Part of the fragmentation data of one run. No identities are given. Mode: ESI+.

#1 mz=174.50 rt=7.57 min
171.1010   27.2, 170.1028   29.4, 164.1326   28.7, 163.1231   33.6, 163.0404   60.4, 162.1125   100.0, 161.0939   20.8, 160.0991   22.2, 158.0972   20.1, 157.0953   24.0, 153.0919   21.7, 152.1449   29.8, 149.1177   39.0, 149.0229   83.1, 147.0858   23.9, 141.0744   22.8, 136.1099   19.8, 135.0983   33.2, 135.0446   63.2, 134.0624   28.0, 133.0955   22.2, 132.0813   20.1, 131.0766   20.1, 130.0636   24.5, 120.0799   26.4, 119.0849   21.6, 107.0828   21.0, 105.0343   56.2, 103.0395   23.5, 95.0841   28.4, 93.0703   19.6, 91.0552   24.1, 84.9600   29.4, 77.0400   41.9, 73.0662   69.4, 59.0497   51.2

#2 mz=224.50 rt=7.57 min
222.1123   6.9, 221.1848   6.5, 220.1791   20.9, 219.1725   7.1, 217.1059   6.2, 215.1238   8.0, 214.0880   8.8, 209.1507   6.3, 207.1693   9.4, 207.1218   7.3, 207.0302   7.7, 206.1606   14.7, 205.1586   47.6, 205.0919   8.8, 199.0962   7.3, 193.1358   8.0, 188.0686   8.8, 177.1286   7.1, 173.0788   8.6, 165.0540   12.9, 159.0646   11.7, 149.0212   41.2, 146.0570   8.3, 145.0999   9.9, 140.9991   6.3, 135.0617   15.4, 134.0596   100.0, 133.1029   7.9, 129.0686   12.0, 128.0598   7.1, 121.0253   7.8, 111.1160   6.5, 93.0691   9.4, 91.0543   6.5, 77.0380   7.5, 69.0683   7.5

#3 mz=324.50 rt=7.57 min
322.2137   76.5, 321.1295   70.3, 319.1133   42.7, 318.1086   27.2, 317.1153   88.2, 316.2037   53.2, 314.2084   28.6, 309.1936   73.4, 307.1665   34.5, 307.1288   44.6, 305.1489   73.0, 304.2048   94.9, 303.1407   90.8, 303.0714   35.8, 302.1424   29.6, 301.1409   63.5, 297.1883   100.0, 289.9293   55.2, 277.1355   32.6, 273.9559   60.9, 265.1767   30.4, 265.1212   30.4, 257.9783   28.8, 239.1523   30.2, 221.1470   32.7, 197.9326   32.4, 195.1286   39.4, 177.1114   38.5, 151.0866   27.2, 133.0861   56.2, 98.9856   40.8, 98.0616   29.6, 89.0611   35.4, 87.0473   33.4, 86.0605   33.3, 59.0609   30.2

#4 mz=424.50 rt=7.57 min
420.2624   4.0, 419.7576   6.1, 419.2649   3.2, 418.2606   5.1, 417.2620   18.2, 416.2611   63.1, 415.2546   100.0, 411.2236   9.8, 410.1899   2.8, 409.1872   14.2, 397.2432   3.9, 385.2066   2.2, 372.2311   3.8, 371.2296   15.1, 353.2163   2.3, 328.2033   3.0, 327.2062   11.5, 309.1908   6.9, 283.1785   6.2, 265.1664   9.1, 251.1542   2.1, 239.1504   3.6, 222.1429   2.3, 221.1398   18.3, 207.1226   2.1, 195.1219   2.4, 178.1166   6.4, 177.1136   48.7, 175.0997   4.4, 134.0904   10.2, 133.0867   84.4, 131.0719   4.4, 103.0401   2.1, 90.0640   3.4, 89.0598   34.1, 87.0447   4.7

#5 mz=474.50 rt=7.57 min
472.2775   15.9, 469.2199   2.2, 467.1918   4.2, 460.3099   4.0, 459.2871   2.6, 457.2511   3.5, 456.2507   14.0, 455.2394   44.8, 454.2152   41.3, 453.2087   100.0, 445.1225   3.0, 429.0931   2.2, 341.0175   3.1, 261.1339   2.3, 155.0706   2.1, 133.0855   3.7, 89.0593   2.4

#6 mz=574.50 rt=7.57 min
572.3425   37.9, 571.3610   22.7, 571.2415   40.2, 570.3633   23.6, 569.2711   36.4, 569.2184   19.1, 568.2925   36.9, 564.3015   22.4, 563.3228   22.4, 562.3365   20.5, 562.2765   19.5, 561.3080   53.2, 560.2667   31.7, 559.2866   18.4, 558.2971   27.1, 557.2764   63.7, 556.3481   100.0, 553.2189   35.4, 552.3179   37.8, 551.3363   22.7, 551.2100   20.8, 542.3324   18.2, 493.2030   22.4, 489.3003   21.4, 471.2992   19.2, 386.2438   26.3, 301.1931   23.6, 289.9294   18.6

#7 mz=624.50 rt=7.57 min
622.3593   62.2, 620.3244   21.0, 619.3125   16.1, 617.3572   11.8, 616.3624   33.1, 615.3315   17.0, 615.2581   9.8, 614.3265   40.7, 613.3104   78.4, 612.3102   100.0, 612.1918   19.2, 611.1856   48.3, 610.3348   22.5, 610.1852   53.2, 609.3469   11.0, 608.3442   22.7, 606.3449   17.2, 605.3365   51.6, 604.3287   15.9, 602.3582   9.7, 601.3762   11.9, 601.2995   18.0, 600.3574   10.0, 598.3564   9.2, 588.3568   8.9, 586.3593   13.4, 585.3208   10.2, 575.3621   8.6, 574.3594   20.4, 357.0699   8.6, 356.0710   8.4, 355.0681   39.8, 289.9305   11.9, 281.0510   8.8, 267.0000   8.9, 221.0853   9.2

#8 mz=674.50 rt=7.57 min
672.3367   34.7, 671.3650   43.6, 671.2824   35.3, 670.3622   55.3, 669.3486   28.1, 668.3620   100.0, 667.4106   37.5, 666.3727   51.1, 664.9175   20.9, 664.3773   26.9, 662.3124   22.8, 659.2782   73.9, 658.8713   21.0, 658.3499   23.9, 657.2781   66.4, 656.3511   57.0, 655.3242   27.9, 654.3672   34.9, 654.3118   46.2, 653.4013   33.1, 652.3599   50.5, 650.3491   21.3, 649.3998   23.1, 642.4091   27.0, 598.3630   21.7, 429.0886   29.7, 341.0191   19.3, 289.9330   28.2

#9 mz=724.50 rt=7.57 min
722.3691   13.4, 721.3822   33.7, 720.4022   13.3, 716.3943   24.7, 716.1351   19.8, 715.8912   37.4, 715.6470   37.0, 715.3869   47.2, 713.3978   13.4, 712.3926   21.4, 711.4164   20.0, 710.4188   17.4, 709.4164   38.6, 708.4114   45.8, 707.4112   100.0, 706.3891   13.8, 705.3870   15.6, 704.8854   11.8, 697.4232   19.3, 694.4162   13.2, 686.4153   16.2, 685.4304   45.7, 642.3844   16.5, 289.9268   13.8, 201.1233   13.1, 173.1283   12.9

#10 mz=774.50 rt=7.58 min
771.5121   7.5, 771.4041   6.6, 770.4130   9.5, 769.4298   31.1, 768.9010   6.1, 768.4241   61.7, 767.4273   100.0, 766.4072   50.0, 765.4075   93.0, 764.4368   16.3, 764.3446   8.4, 763.9095   10.6, 763.4269   14.9, 763.3749   9.1, 761.2271   6.8, 760.4145   6.3, 759.4081   6.5, 759.2347   7.2, 758.2325   14.4, 757.4146   15.1, 756.4266   9.7, 755.4315   15.1, 755.3883   6.5, 754.4067   34.3, 753.3995   69.3, 752.3954   9.0, 751.4367   26.2, 750.4200   27.7, 744.4211   8.0, 743.4443   9.1, 741.4424   10.5, 739.4421   8.9, 728.4394   10.6, 727.4363   21.4, 725.4025   8.1, 289.9299   10.1

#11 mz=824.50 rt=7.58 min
821.4991   30.0, 820.4916   49.8, 820.4329   33.5, 819.3492   29.8, 818.4681   20.8, 818.3774   20.6, 817.4671   52.9, 817.4051   26.6, 816.4595   100.0, 815.8832   20.6, 814.4172   43.6, 813.4175   27.6, 812.4672   43.6, 811.4722   25.3, 811.3974   29.7, 810.4927   40.2, 809.4998   63.1, 809.4232   25.2, 808.8290   20.5, 808.4897   85.7, 807.4301   46.9, 806.4788   29.8, 804.4489   30.9, 803.9508   34.2, 803.3556   28.5, 801.3928   38.7, 794.4872   26.0, 783.9847   20.2, 754.4441   22.1, 753.4489   27.7, 749.4170   42.0, 289.9282   59.5

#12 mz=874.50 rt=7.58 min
874.4870   9.7, 872.4725   7.5, 866.4756   13.0, 865.4788   9.9, 864.4739   27.4, 863.4996   12.7, 862.4910   29.5, 861.4950   59.1, 860.4880   100.0, 856.4991   11.3, 855.5057   22.6, 854.4945   42.7, 853.4809   10.7, 851.4992   8.8, 839.5103   18.5, 838.5032   36.1, 776.9044   9.2, 292.1042   11.2, 289.9308   8.3, 274.0949   24.2, 204.0884   8.2

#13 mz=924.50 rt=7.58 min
922.4930   18.7, 922.4203   22.3, 922.0048   31.1, 921.4692   44.5, 920.5316   54.6, 920.4791   37.2, 917.7156   27.1, 917.5435   21.1, 915.4442   18.5, 914.5567   24.6, 911.4851   35.9, 910.4647   42.1, 910.2327   18.5, 909.4873   40.8, 908.4881   89.1, 908.4045   29.6, 908.2396   22.3, 907.4661   21.0, 907.3067   19.6, 906.5342   42.0, 906.4565   27.1, 906.3097   20.9, 905.5085   100.0, 904.9450   19.7, 904.4818   40.5, 903.9386   19.6, 901.5022   24.4, 900.9523   19.5, 900.6843   22.2, 890.4465   29.2, 860.4826   18.0, 838.4655   25.0, 291.9363   18.2, 289.9287   51.7

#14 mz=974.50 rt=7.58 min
974.5110   18.7, 972.8572   10.8, 972.5541   20.5, 971.5534   43.8, 969.5076   6.6, 969.1725   9.8, 968.8492   7.5, 968.5054   11.8, 968.1840   6.6, 967.8475   6.9, 967.5237   11.8, 967.1683   17.7, 966.8384   22.1, 966.5010   24.3, 966.1641   12.4, 962.8348   5.7, 962.5294   13.2, 962.1873   7.8, 961.8485   17.8, 961.5141   33.1, 961.1790   27.1, 960.8550   13.5, 959.5505   8.4, 958.4480   5.3, 955.1868   10.2, 954.8555   33.5, 954.5187   57.4, 954.1822   84.9, 953.8535   100.0, 953.5183   56.7, 952.5825   5.1, 951.5756   5.7, 950.5917   5.0, 289.9297   7.1

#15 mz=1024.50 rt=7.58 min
1024.5045   38.2, 1021.5433   14.5, 1020.5248   26.7, 1019.5433   43.0, 1018.5116   24.8, 1017.5283   12.1, 1014.5167   13.8, 1012.7994   10.3, 1012.5872   13.2, 1010.8020   10.8, 1009.5305   13.2, 1008.5505   17.4, 1007.8550   12.0, 1007.5506   23.4, 1006.8372   10.7, 1006.5405   46.3, 1006.1364   13.2, 1005.5294   100.0, 1004.5828   14.5, 1004.5265   38.2, 1003.5303   100.0, 1002.5522   30.7, 1001.5117   29.3, 1000.5552   21.6, 974.5051   16.6, 961.5069   15.8, 961.1871   15.3, 960.8462   11.2, 954.5154   15.8, 954.1879   38.2, 953.8470   46.9, 953.5137   18.1, 949.4252   10.4, 289.9268   29.1

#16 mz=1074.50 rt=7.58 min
1072.6049   59.7, 1071.6317   25.9, 1071.5282   39.7, 1070.6320   47.3, 1070.4890   19.8, 1069.5670   22.9, 1069.5255   32.1, 1066.5393   24.4, 1066.1504   24.2, 1065.6387   30.3, 1065.4742   30.4, 1064.8273   39.4, 1064.5522   19.8, 1062.5189   21.2, 1061.6370   30.6, 1060.6372   44.1, 1060.3755   32.0, 1058.6228   18.2, 1058.5479   39.2, 1058.1549   19.8, 1057.6367   18.3, 1056.6031   76.0, 1056.4515   45.5, 1055.3757   24.1, 1054.4105   27.3, 1052.8290   42.4, 1052.5037   22.8, 1052.1643   72.7, 1051.8395   33.3, 973.8420   23.1, 954.8461   20.1, 289.9285   100.0

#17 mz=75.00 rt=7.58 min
72.0852   2.7, 70.0647   4.4, 69.0426   13.6, 68.0486   3.5, 65.0407   2.6, 63.9938   3.4, 61.0396   20.8, 60.0820   4.5, 60.0478   9.1, 59.0497   100.0, 58.0651   4.0, 57.0727   3.2, 56.9646   2.4, 55.0548   5.1, 55.0192   3.1, 53.0392   7.7, 53.0031   11.6, 51.0242   6.8

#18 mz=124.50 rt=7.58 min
122.0928   6.5, 121.0298   12.6, 120.0818   10.7, 119.0907   8.3, 118.0878   100.0, 117.0688   13.6, 116.0474   9.2, 114.0927   7.0, 109.0673   8.5, 108.0821   7.1, 107.0718   11.6, 106.0650   44.7, 105.0341   13.0, 104.0517   6.7, 93.0585   8.8, 91.0542   10.0, 84.0463   6.6, 81.0699   8.5, 79.0544   31.4, 78.0412   6.2, 77.0388   34.4, 73.0653   26.1, 72.0826   11.9, 72.0453   5.8, 70.0664   13.4, 69.0714   9.8, 65.0380   13.9, 61.0393   6.6, 59.0735   13.2, 59.0494   35.4, 58.0652   56.6, 58.0330   5.9, 57.0349   5.7, 56.0494   6.9, 55.0542   10.4, 51.0242   7.0

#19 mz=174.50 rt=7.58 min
171.0908   28.7, 163.1204   24.9, 163.0393   46.9, 162.1132   93.6, 159.0969   19.5, 158.0956   23.6, 157.0937   41.2, 156.0831   18.5, 149.1183   36.3, 149.0232   70.2, 135.0989   30.8, 135.0430   100.0, 134.0646   31.7, 133.0929   24.3, 133.0661   37.0, 132.0828   23.3, 128.0596   23.9, 121.0911   25.6, 120.0808   30.8, 119.0498   27.0, 118.0854   23.7, 117.0606   35.4, 110.0714   26.2, 107.0497   41.7, 105.0333   59.8, 93.0651   36.9, 92.0259   20.2, 91.0533   20.2, 84.0793   21.5, 79.0543   25.1, 77.0375   45.9, 73.0652   34.8, 70.0652   30.8, 67.0519   21.7, 59.0489   36.0, 55.0529   20.8

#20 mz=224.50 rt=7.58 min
222.1149   6.7, 220.1790   13.8, 219.1704   6.0, 217.1647   7.0, 217.1087   10.2, 215.1261   14.0, 214.1152   6.0, 209.1548   5.1, 207.1728   7.3, 205.1569   43.8, 204.0808   6.3, 203.1463   5.2, 188.0696   6.2, 177.1256   6.5, 177.0521   8.9, 165.0591   9.8, 164.1381   5.2, 161.0945   6.4, 159.0648   8.6, 151.0891   7.9, 149.0226   27.9, 147.0708   5.1, 145.0992   6.9, 135.0634   11.0, 134.0586   100.0, 133.0968   7.3, 131.0833   5.3, 129.0638   5.7, 121.0641   6.1, 118.0617   5.2, 117.0660   6.6, 115.0512   7.5, 93.0689   7.8, 91.0531   6.6, 85.0270   8.3, 69.0691   5.8

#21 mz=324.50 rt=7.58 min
322.2099   74.7, 321.1395   45.3, 319.1276   36.4, 317.1207   45.0, 316.2169   37.7, 314.1872   40.3, 311.1600   74.6, 305.1531   57.0, 304.2053   52.7, 303.1440   64.1, 303.0794   32.7, 301.1406   76.6, 297.1922   31.0, 293.8748   29.4, 289.9331   52.7, 287.2150   32.9, 283.1825   50.8, 273.9542   52.8, 265.1336   53.1, 263.1721   37.2, 243.1067   30.3, 237.1584   40.2, 235.1453   52.3, 215.1060   38.2, 206.1246   32.7, 197.9261   49.4, 181.0957   37.2, 177.1160   56.4, 162.0923   51.0, 159.0804   56.5, 136.0753   42.0, 133.0865   100.0, 130.0593   28.8, 129.0558   34.3, 89.0614   55.2, 86.0613   34.9

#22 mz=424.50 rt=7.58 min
420.2586   3.1, 419.7622   6.4, 419.2680   3.0, 418.2651   5.7, 417.2618   18.0, 416.2621   61.7, 415.2550   100.0, 413.9421   2.3, 411.2244   9.6, 410.1869   2.9, 409.1870   12.4, 404.2000   2.2, 402.2387   2.7, 397.2431   4.6, 372.2350   2.6, 371.2307   15.9, 353.2194   2.2, 327.2046   10.8, 309.1931   7.3, 283.1777   5.0, 265.1665   10.2, 251.1505   2.2, 239.1492   4.5, 221.1400   17.2, 195.1223   2.6, 178.1166   5.9, 177.1131   39.8, 175.0987   4.6, 134.0905   8.4, 133.0865   76.0, 131.0720   5.8, 103.0399   2.5, 90.0646   2.7, 89.0602   33.9, 87.0449   4.5, 86.0611   2.2

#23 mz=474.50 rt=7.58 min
472.2743   17.6, 467.1879   7.1, 460.3038   3.2, 457.2433   3.8, 456.2481   13.9, 455.2373   44.8, 454.2141   39.0, 453.2076   100.0, 451.2090   2.5, 445.1193   3.3, 341.0204   3.1, 261.1337   2.1, 155.0690   2.2, 133.0853   3.6, 89.0590   2.3

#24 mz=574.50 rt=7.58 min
572.9129   20.9, 572.3457   59.2, 571.2308   41.8, 570.3299   24.0, 569.2973   23.4, 568.2953   36.9, 567.2520   20.8, 566.2677   25.7, 565.2852   23.2, 563.2718   26.8, 562.3137   30.6, 561.3146   70.6, 560.8146   21.3, 560.2706   54.9, 557.3422   33.5, 557.2676   72.5, 556.3531   100.0, 555.2277   21.3, 554.3324   39.4, 553.3242   33.4, 553.2284   38.2, 552.3173   54.0, 551.2965   22.9, 542.3169   20.9, 541.2972   43.2, 471.2928   25.2, 386.2352   34.0, 301.1925   29.1, 289.9294   27.2

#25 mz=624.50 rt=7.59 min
622.3569   56.6, 620.3558   18.0, 619.3290   23.7, 618.3638   11.8, 617.3513   11.3, 616.3649   23.2, 615.2852   22.2, 614.3278   43.7, 613.3278   43.8, 613.2200   24.2, 612.3219   100.0, 612.1887   43.3, 611.3494   9.3, 611.2475   9.0, 611.1861   44.2, 610.3290   33.8, 610.1869   77.5, 609.3585   10.5, 608.3513   16.2, 607.3525   18.4, 607.1924   9.0, 606.3456   17.0, 605.3398   36.8, 603.3615   15.6, 602.3551   22.0, 601.2824   23.0, 587.3746   10.1, 586.3582   18.4, 574.3679   19.8, 357.0732   10.5, 356.0713   17.6, 355.0728   51.4, 289.9313   11.6, 283.1757   9.3, 281.0536   13.3, 221.0883   16.5

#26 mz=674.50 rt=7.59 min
672.3450   34.7, 671.3053   37.0, 670.3680   44.5, 668.3630   94.2, 667.4053   52.4, 666.3481   50.1, 664.8890   17.2, 664.3666   35.1, 662.8347   20.1, 661.2783   20.7, 660.3373   34.3, 659.3669   21.8, 659.2823   36.6, 658.3660   30.3, 657.2867   94.3, 656.3467   53.0, 655.3430   32.0, 654.3495   55.5, 654.2725   18.8, 653.3752   67.7, 652.3514   100.0, 649.3484   17.6, 641.3965   22.6, 598.3584   17.4, 429.0821   22.2, 289.9269   47.3

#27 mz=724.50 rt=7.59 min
721.3846   36.9, 717.3258   15.3, 716.3937   30.1, 716.1440   33.6, 715.8926   55.0, 715.6418   53.2, 715.3915   48.5, 712.3860   20.8, 711.3951   17.1, 710.4359   13.4, 710.3685   14.9, 709.4246   43.6, 708.4149   36.4, 707.4083   100.0, 705.3966   21.1, 703.3162   12.1, 701.3137   11.5, 697.4161   16.3, 687.4301   12.2, 686.4260   13.1, 685.4248   28.1, 428.2551   17.4, 289.9267   12.7, 274.0919   11.8, 201.1223   19.3, 173.1281   15.2

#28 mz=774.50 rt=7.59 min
770.4175   11.9, 769.9044   6.7, 769.3914   12.5, 769.1356   5.9, 768.8845   6.6, 768.4194   40.8, 767.4219   94.8, 766.3956   40.0, 765.3992   100.0, 765.2455   7.4, 764.4420   8.2, 763.4171   23.8, 760.2365   8.0, 759.2802   7.7, 759.1944   5.9, 758.4296   7.7, 758.2232   10.5, 757.4453   17.2, 755.4106   13.1, 755.3550   5.9, 754.3913   39.5, 753.9614   7.4, 753.4026   76.9, 752.4227   12.3, 751.4083   27.7, 751.3325   6.1, 750.4243   22.4, 743.4296   20.4, 730.6047   6.8, 728.4557   6.3, 727.4346   15.9, 291.9244   6.1, 289.9258   10.4

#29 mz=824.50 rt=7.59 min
821.4276   21.4, 820.5031   40.8, 819.7176   17.3, 819.4974   17.4, 818.4809   22.3, 817.4777   27.1, 816.4637   47.4, 814.4830   17.4, 814.3741   19.4, 813.4256   30.9, 812.8020   19.2, 811.4585   22.2, 811.4049   18.4, 810.4798   72.4, 809.5085   36.7, 809.4131   17.3, 808.4915   100.0, 808.4177   24.1, 807.4552   34.5, 806.5058   33.7, 806.4216   23.1, 804.4675   25.9, 803.4648   33.6, 801.6077   17.1, 801.4496   26.8, 794.4904   45.9, 792.4775   17.0, 791.4851   17.2, 754.4648   21.4, 753.4526   33.5, 749.4218   19.5, 289.9347   43.9

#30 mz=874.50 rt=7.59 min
866.5099   10.7, 865.4716   13.9, 864.4803   23.4, 863.5181   9.7, 862.5041   27.9, 861.4841   70.7, 860.4910   100.0, 857.5119   9.7, 855.4995   36.7, 854.4973   49.0, 852.4951   12.9, 851.4846   11.4, 839.5168   21.1, 838.5121   39.2, 292.1037   11.9, 289.9273   11.8, 274.0931   30.2

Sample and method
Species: Homo sapiens
Instrument: TripleTOF 5600+
Method: SWATH positive mode
Material: serum
Clinical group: NASH with hepatocellular carcinoma
Dataset: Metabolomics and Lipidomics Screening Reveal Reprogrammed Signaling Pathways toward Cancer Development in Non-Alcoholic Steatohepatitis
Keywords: NASH, HCC, Cancer, Metabolomics
